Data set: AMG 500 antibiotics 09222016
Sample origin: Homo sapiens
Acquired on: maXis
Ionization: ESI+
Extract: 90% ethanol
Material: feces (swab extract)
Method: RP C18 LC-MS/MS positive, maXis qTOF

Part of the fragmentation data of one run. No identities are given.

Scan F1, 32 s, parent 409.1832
120.082 23 / 169.059 23 / 182.047 20 / 247.105 20
251.086 20 / 299.174 19 / 345.106 20 / 349.185 19
407.188 118 / 409.183 999

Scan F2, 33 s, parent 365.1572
100.074 26 / 174.112 22 / 182.091 23 / 184.052 25
207.020 24 / 288.013 24 / 321.132 28 / 350.190 23
363.170 116 / 365.159 999

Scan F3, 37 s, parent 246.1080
81.068 78 / 84.042 80 / 101.058 88 / 121.096 76
145.050 78 / 146.093 76 / 198.112 74 / 200.163 80
231.081 90 / 246.106 999

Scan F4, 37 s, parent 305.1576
114.064 96 / 120.082 81 / 143.074 89 / 260.133 92
269.162 89 / 285.183 98 / 303.102 112 / 303.133 81
303.161 92 / 305.157 999

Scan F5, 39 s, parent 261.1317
113.058 30 / 146.096 27 / 165.070 33 / 180.921 29
219.023 32 / 237.015 31 / 243.079 29 / 243.114 29
250.092 27 / 261.130 999

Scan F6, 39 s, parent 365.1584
138.053 77 / 150.055 55 / 161.063 66 / 184.098 60
185.051 55 / 222.098 51 / 306.168 96 / 347.118 59
363.151 180 / 365.155 999

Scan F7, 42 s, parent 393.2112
120.083 19 / 149.025 37 / 182.080 22 / 189.027 19
211.048 17 / 226.179 15 / 257.155 17 / 391.175 24
391.215 26 / 393.210 999

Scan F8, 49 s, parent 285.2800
81.069 228 / 87.048 251 / 93.072 223 / 101.060 209
125.102 228 / 149.135 200 / 197.089 316 / 210.116 246
213.117 205 / 285.282 999

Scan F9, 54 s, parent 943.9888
216.990 106 / 237.130 98 / 285.246 157 / 423.074 153
445.986 98 / 584.886 106 / 686.750 142 / 733.556 139
813.549 164 / 943.989 999

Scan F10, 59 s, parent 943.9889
238.114 158 / 322.884 132 / 338.865 158 / 417.963 125
452.120 140 / 689.379 202 / 696.214 158 / 740.384 169
797.348 125 / 943.995 999

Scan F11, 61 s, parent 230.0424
84.081 389 / 86.097 528 / 114.094 411 / 130.985 199
137.059 208 / 155.058 199 / 172.039 242 / 195.168 160
218.990 199 / 230.044 999

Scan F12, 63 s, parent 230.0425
86.098 164 / 101.060 112 / 129.069 118 / 148.117 112
183.088 109 / 185.160 128 / 201.160 118 / 212.068 128
213.089 140 / 230.043 999
